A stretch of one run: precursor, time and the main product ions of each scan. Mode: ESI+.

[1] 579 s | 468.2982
# M/Z,Abundance
468.298,1.000
466.533,0.055
466.346,0.070
401.238,0.087
400.235,0.099
344.175,0.042
332.169,0.057
263.099,0.055
262.095,0.052
248.075,0.144
234.064,0.114
220.043,0.049
209.050,0.187
208.046,0.742
104.996,0.085

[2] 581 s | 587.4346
# M/Z,Abundance
587.435,1.000
548.550,0.011
475.309,0.010

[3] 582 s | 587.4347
# M/Z,Abundance
587.435,1.000
584.378,0.006
566.560,0.010
549.553,0.010
548.546,0.037
476.315,0.007
475.307,0.016
285.301,0.005
284.297,0.027
266.288,0.014

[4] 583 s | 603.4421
# M/Z,Abundance
603.443,0.970
601.486,0.111
601.428,0.173
600.501,0.050
557.514,0.067
326.217,0.046
325.212,0.283
324.208,1.000
268.143,0.069
267.136,0.385
131.009,0.050

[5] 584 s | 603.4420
# M/Z,Abundance
603.441,1.000
601.484,0.072
601.430,0.218
558.500,0.058
557.512,0.085
429.337,0.055
361.241,0.059
325.210,0.127
324.209,0.971
267.136,0.357
253.127,0.060
187.074,0.085
131.010,0.119
116.996,0.098
103.986,0.088

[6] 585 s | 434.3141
# M/Z,Abundance
434.314,1.000
201.130,0.014
181.024,0.029
167.076,0.024
147.117,0.018

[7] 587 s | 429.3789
# M/Z,Abundance
427.311,0.058
247.177,0.049
219.144,0.076
206.131,0.038
205.156,0.034
205.125,0.130
201.131,0.040
191.111,0.142
187.153,0.049
187.116,0.041
177.098,0.065
173.140,0.033
167.071,0.079
166.096,0.074
165.093,1.000
163.115,0.168
151.080,0.068
149.098,0.138
137.099,0.070
123.122,0.055
121.069,0.034

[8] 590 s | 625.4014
# M/Z,Abundance
625.399,0.293
623.039,0.269
622.035,1.000
558.025,0.037
541.014,0.022
540.013,0.128
477.995,0.057
475.999,0.032
455.993,0.027
413.983,0.016
393.974,0.030
351.965,0.012
331.959,0.017

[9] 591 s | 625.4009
# M/Z,Abundance
625.399,0.247
623.038,0.272
622.035,1.000
558.022,0.034
541.015,0.019
540.013,0.125
477.997,0.048
475.996,0.029
455.994,0.024
415.980,0.017
413.983,0.018
393.975,0.030
331.957,0.013
289.945,0.010

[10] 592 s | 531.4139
# M/Z,Abundance
529.544,0.028
346.215,0.041
345.216,0.109
277.218,0.038
273.192,0.029
177.024,0.049
169.195,0.023
165.095,0.023
159.013,0.044
133.086,0.037
123.016,0.025
113.137,0.045
111.119,0.064
107.000,0.043
106.005,0.053
105.003,1.000
99.120,0.024
97.106,0.056
85.104,0.104
77.008,0.057
73.031,0.075
71.087,0.038

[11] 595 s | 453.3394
# M/Z,Abundance
453.342,0.087
451.303,0.089
450.294,0.353
205.050,0.028
188.043,0.158
187.040,1.000
184.892,0.023

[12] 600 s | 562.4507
# M/Z,Abundance
562.451,1.000
560.534,0.090
560.410,0.030
559.524,0.195
559.388,0.057
474.244,0.052
473.250,0.029
334.243,0.065
320.223,0.028
310.314,0.132
309.336,0.051
283.285,0.024
282.282,0.180
281.296,0.030
245.233,0.024

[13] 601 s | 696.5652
# M/Z,Abundance
669.484,0.047
416.310,0.040
415.309,0.307
414.304,1.000
340.275,0.097
339.274,0.386
321.261,0.140
318.209,0.051
306.210,0.048
243.213,0.050
243.179,0.046
229.198,0.068
229.164,0.062
215.183,0.138
213.166,0.040
201.167,0.177
189.168,0.050
161.135,0.037
158.083,0.104
149.135,0.060
147.120,0.049
135.119,0.037

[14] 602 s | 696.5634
# M/Z,Abundance
669.491,0.058
427.254,0.040
415.308,0.256
414.305,1.000
340.277,0.086
339.273,0.366
322.266,0.039
321.261,0.150
318.208,0.075
252.163,0.041
243.176,0.053
229.197,0.088
229.163,0.084
215.183,0.157
201.167,0.152
199.152,0.043
161.135,0.048
158.083,0.182
149.134,0.071
147.121,0.041
135.120,0.061
121.104,0.039

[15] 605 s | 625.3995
# M/Z,Abundance
625.399,0.343
623.039,0.257
622.035,1.000
558.022,0.034
541.014,0.019
540.013,0.111
477.995,0.047
475.996,0.019
455.992,0.027
415.980,0.013
413.982,0.021
393.976,0.031
351.966,0.012
331.956,0.020

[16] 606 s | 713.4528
# M/Z,Abundance
713.452,1.000
711.544,0.037
711.486,0.018
710.541,0.091
709.978,0.014
696.380,0.016
692.511,0.012
681.516,0.014
497.281,0.025
430.309,0.012
412.296,0.009
355.267,0.015
337.261,0.015
337.171,0.013
310.263,0.011
309.259,0.018
245.155,0.011
237.085,0.011
213.162,0.009
199.150,0.010
149.134,0.008
145.101,0.012

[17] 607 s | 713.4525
# M/Z,Abundance
713.453,1.000
711.543,0.071
711.434,0.020
710.539,0.092
659.527,0.009
627.441,0.009
497.284,0.025
436.286,0.012
431.304,0.008
430.299,0.012
357.278,0.012
356.271,0.009
355.264,0.019
337.264,0.017
309.261,0.048
239.093,0.011
237.087,0.011
227.143,0.012
161.134,0.012

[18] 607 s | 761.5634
# M/Z,Abundance
761.561,1.000
759.489,0.191
758.483,0.433
758.388,0.018
757.478,0.056
725.496,0.017
724.503,0.107
723.503,0.130
702.542,0.019
701.516,0.039
700.515,0.027
699.500,0.024
625.425,0.022
504.283,0.029
488.271,0.024
487.272,0.037
486.270,0.072
465.294,0.017
464.288,0.038
419.249,0.018
361.256,0.021
148.007,0.080

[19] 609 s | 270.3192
# M/Z,Abundance
270.320,1.000
254.249,0.061
229.095,0.050
186.225,0.344

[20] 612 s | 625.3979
# M/Z,Abundance
625.398,0.474
623.037,0.246
622.034,1.000
559.021,0.013
558.025,0.045
541.014,0.017
540.011,0.112
478.997,0.012
477.996,0.037
475.999,0.036
455.991,0.024
415.977,0.016
413.981,0.012
393.976,0.038
351.961,0.013
333.953,0.010
331.959,0.022
289.950,0.012

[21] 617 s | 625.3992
# M/Z,Abundance
625.398,0.430
623.471,0.033
623.037,0.236
622.034,1.000
558.022,0.030
541.011,0.027
540.011,0.116
477.993,0.044
476.000,0.028
455.994,0.022
415.978,0.022
413.982,0.015
393.974,0.022
331.958,0.020

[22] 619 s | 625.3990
# M/Z,Abundance
625.399,0.495
623.469,0.017
623.038,0.247
622.034,1.000
558.022,0.040
541.015,0.027
540.011,0.150
477.994,0.053
475.997,0.031
457.987,0.010
455.991,0.026
415.980,0.017
413.979,0.017
393.975,0.035
351.963,0.014
331.957,0.016
289.947,0.013
269.941,0.011
269.250,0.012

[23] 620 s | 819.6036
# M/Z,Abundance
819.603,1.000
817.603,0.005
816.619,0.015
759.541,0.017
758.539,0.024
700.497,0.010
699.502,0.016
677.510,0.006
651.499,0.008
284.270,0.014
283.266,0.012

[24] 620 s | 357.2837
# M/Z,Abundance
357.283,1.000
355.283,0.289
355.203,0.161
275.204,0.258
261.188,0.375
247.171,0.315
215.182,0.375
209.156,0.182
201.164,0.161
197.137,0.161
167.112,0.212
161.135,0.463
159.122,0.228
149.138,0.336
147.119,0.367
135.120,0.346
133.103,0.576
121.103,0.344
121.066,0.264
109.102,0.228
107.086,0.224
95.087,0.258

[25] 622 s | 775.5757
# M/Z,Abundance
775.577,1.000
773.561,0.007
773.047,0.009
772.587,0.010
772.541,0.008
612.467,0.008
284.271,0.006
283.267,0.010

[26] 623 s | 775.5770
# M/Z,Abundance
775.577,1.000
773.598,0.010
773.036,0.011
772.586,0.017
612.468,0.009
355.075,0.011
284.270,0.015
283.263,0.009

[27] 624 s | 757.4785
# M/Z,Abundance
757.479,1.000
755.583,0.018
754.982,0.020
754.571,0.022
754.408,0.015
726.530,0.017
725.513,0.039
703.522,0.023
701.522,0.015
700.499,0.059
699.499,0.127
677.503,0.015
675.501,0.018
591.498,0.014
590.488,0.047
486.274,0.029
419.263,0.044

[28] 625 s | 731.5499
# M/Z,Abundance
731.551,1.000
699.498,0.010
676.512,0.006
675.500,0.010
420.267,0.007
419.260,0.050
284.271,0.006
283.267,0.005

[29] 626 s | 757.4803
# M/Z,Abundance
757.477,1.000
755.549,0.014
755.181,0.014
754.391,0.015
726.526,0.033
725.520,0.050
703.534,0.022
701.509,0.023
700.500,0.062
699.503,0.103
591.475,0.013
590.495,0.028
504.284,0.014
420.261,0.019
419.259,0.092
148.009,0.014

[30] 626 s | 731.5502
# M/Z,Abundance
731.550,1.000
729.572,0.008
729.430,0.011
728.555,0.022
699.501,0.023
675.496,0.007
612.461,0.009
452.288,0.006
420.262,0.009
419.256,0.037
370.237,0.007

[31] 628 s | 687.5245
# M/Z,Abundance
687.524,1.000
685.437,0.009

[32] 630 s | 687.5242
# M/Z,Abundance
687.525,1.000
685.528,0.006
685.460,0.009
685.389,0.005
684.532,0.015
629.458,0.005
449.295,0.011
121.068,0.005

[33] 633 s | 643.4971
# M/Z,Abundance
643.497,1.000
641.545,0.014
641.377,0.019
560.514,0.006
531.374,0.006
405.269,0.009
358.284,0.018
357.282,0.022
309.290,0.006
299.068,0.006
277.220,0.007
264.267,0.007
237.073,0.006
233.189,0.008
195.142,0.006
133.089,0.015

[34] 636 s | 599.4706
# M/Z,Abundance
599.471,1.000
597.350,0.012
487.353,0.010
89.057,0.008

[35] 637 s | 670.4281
# M/Z,Abundance
670.427,1.000
667.783,0.016
667.532,0.024
667.412,0.014

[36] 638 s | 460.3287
# M/Z,Abundance
460.330,1.000
458.366,0.012
458.322,0.007
457.328,0.008
196.042,0.012
195.037,0.100
194.030,0.138

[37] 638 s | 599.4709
# M/Z,Abundance
599.470,1.000
597.507,0.084
597.347,0.030
277.221,0.016

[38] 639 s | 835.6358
# M/Z,Abundance
835.636,1.000
834.063,0.020
699.496,0.023
668.537,0.026
667.548,0.056
606.554,0.017

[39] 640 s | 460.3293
# M/Z,Abundance
460.329,1.000
457.346,0.005
196.032,0.008
195.036,0.081
194.030,0.145
80.950,0.007

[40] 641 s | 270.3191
# M/Z,Abundance
270.319,1.000
230.144,0.064
186.224,0.484
132.107,0.060
102.130,0.105

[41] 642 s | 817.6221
# M/Z,Abundance
817.623,1.000
815.591,0.013
761.554,0.020
760.552,0.063
538.353,0.011
277.220,0.010
226.954,0.013

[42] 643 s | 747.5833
# M/Z,Abundance
747.581,1.000
745.605,0.008
745.552,0.012
745.520,0.008
701.522,0.010
670.429,0.011
494.315,0.010
493.324,0.016
80.952,0.008

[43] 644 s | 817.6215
# M/Z,Abundance
817.622,1.000
814.566,0.015
762.553,0.022
761.559,0.030
760.553,0.098
757.475,0.022
653.522,0.023
537.343,0.027

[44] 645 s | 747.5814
# M/Z,Abundance
747.582,1.000
746.015,0.008
745.593,0.015
744.496,0.009
702.517,0.017
701.520,0.045
687.495,0.010
676.513,0.008
669.427,0.013
493.318,0.029

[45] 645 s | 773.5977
# M/Z,Abundance
773.597,1.000
771.603,0.008
771.545,0.015
714.520,0.012
713.453,0.010
703.530,0.008
702.519,0.019
701.511,0.009
493.324,0.016
371.105,0.008
355.076,0.016

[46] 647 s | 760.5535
# M/Z,Abundance
760.552,1.000
758.479,0.289
757.477,0.637
757.336,0.011
704.534,0.010
703.530,0.014
702.517,0.070
701.514,0.183
477.281,0.038
476.277,0.097
420.261,0.020
419.260,0.017
417.239,0.010
414.300,0.015

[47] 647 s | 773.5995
# M/Z,Abundance
773.598,1.000
771.563,0.012
770.523,0.018
735.448,0.020
734.455,0.015
713.449,0.020
703.515,0.024
702.519,0.143
701.516,0.022
676.502,0.026
675.494,0.015
429.089,0.012
419.254,0.012
355.078,0.026

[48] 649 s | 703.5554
# M/Z,Abundance
703.554,1.000
701.516,0.396
450.300,0.016
449.289,0.033
420.258,0.035
419.258,0.111
417.238,0.011
357.062,0.009
356.070,0.009
355.069,0.019
327.227,0.010
299.069,0.015
285.016,0.008
223.066,0.016
133.088,0.007

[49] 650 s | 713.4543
# M/Z,Abundance
713.451,1.000
711.451,0.009
677.506,0.014
676.500,0.113
675.497,0.218
654.519,0.026
653.522,0.063
562.531,0.008
541.421,0.007
419.253,0.014
415.308,0.026
414.305,0.074
339.272,0.025
321.261,0.016
287.201,0.013
229.164,0.016
161.136,0.009
82.948,0.007
80.949,0.043

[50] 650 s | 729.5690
# M/Z,Abundance
729.570,1.000
727.537,0.014
726.517,0.016
688.475,0.009
687.452,0.029
686.447,0.128
685.441,0.250
676.506,0.026
675.500,0.110
653.522,0.010
563.529,0.009
562.525,0.015
450.297,0.015
449.300,0.027
419.258,0.024

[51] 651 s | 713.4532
# M/Z,Abundance
713.451,1.000
711.545,0.008
711.464,0.019
678.509,0.012
677.505,0.012
676.502,0.059
675.499,0.123
654.524,0.010
653.518,0.042
562.511,0.008
419.258,0.017
415.312,0.011
414.303,0.048
339.275,0.018
321.259,0.013
287.200,0.012
252.164,0.008
82.947,0.009
80.951,0.019

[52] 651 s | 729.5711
# M/Z,Abundance
729.571,0.358
727.533,0.022
726.517,0.012
688.451,0.029
687.450,0.129
686.445,0.542
685.442,1.000
676.508,0.013
675.495,0.056
449.287,0.013

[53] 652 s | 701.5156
# M/Z,Abundance
701.515,1.000
699.451,0.051
698.570,0.027
625.396,0.028
562.522,0.041
449.300,0.037
420.270,0.084
419.258,0.413
355.073,0.029
327.229,0.055

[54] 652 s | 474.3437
# M/Z,Abundance
474.345,1.000
209.050,0.044
208.046,0.171

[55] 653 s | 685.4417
# M/Z,Abundance
685.544,0.038
685.442,1.000

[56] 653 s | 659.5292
# M/Z,Abundance
659.529,1.000
608.406,0.024
607.400,0.122
588.537,0.021
552.331,0.029
551.333,0.205
496.273,0.078
495.271,0.325
440.212,0.027
439.209,0.136
406.268,0.033
405.267,0.098
383.139,0.023
357.279,0.021

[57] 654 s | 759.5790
# M/Z,Abundance
759.582,1.000
757.654,0.013
757.477,0.844
757.354,0.012
703.518,0.048
702.516,0.120
702.431,0.012
701.515,0.268
679.529,0.018
476.276,0.011
419.258,0.074
101.073,0.255
98.075,0.015
97.079,0.012

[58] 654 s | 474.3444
# M/Z,Abundance
474.345,1.000
471.334,0.005
210.053,0.008
209.052,0.070
208.046,0.158

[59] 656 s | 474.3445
# M/Z,Abundance
474.344,1.000
210.056,0.008
209.052,0.070
208.045,0.139

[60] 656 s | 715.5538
# M/Z,Abundance
715.556,1.000
713.452,0.928
676.494,0.010
675.500,0.010
588.537,0.012
413.202,0.016
357.281,0.020

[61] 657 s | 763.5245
# M/Z,Abundance
761.588,0.273
761.484,0.232
760.577,0.389
760.487,0.130
759.558,0.076
759.481,0.061
729.554,0.095
727.541,0.046
704.533,0.191
703.527,0.399
702.515,0.170
701.509,0.200
681.550,0.051
679.529,0.047
477.215,0.081
420.258,0.283
419.258,1.000
101.073,0.342

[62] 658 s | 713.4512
# M/Z,Abundance
713.450,1.000
711.425,0.009
711.182,0.010
460.286,0.020
431.202,0.012
312.305,0.010
311.289,0.014

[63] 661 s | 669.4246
# M/Z,Abundance
669.424,1.000
541.417,0.008
417.326,0.014
416.320,0.050
341.285,0.023
323.277,0.026
312.302,0.016
311.296,0.017
252.163,0.006
243.214,0.005
240.164,0.006
177.130,0.012
163.150,0.011
135.119,0.008
121.106,0.007
80.951,0.006
76.043,0.010

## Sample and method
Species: Homo sapiens
Mass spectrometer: maXis
Preparation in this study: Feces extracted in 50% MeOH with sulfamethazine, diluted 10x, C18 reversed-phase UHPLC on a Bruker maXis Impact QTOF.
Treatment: with buffer
Clinical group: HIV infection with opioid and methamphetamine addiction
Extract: 50% methanol
Material: feces
Method: C18 RP-UHPLC, Bruker maXis Impact
Data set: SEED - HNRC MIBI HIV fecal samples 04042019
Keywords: CMI, SEED, HIV, fecal, Human
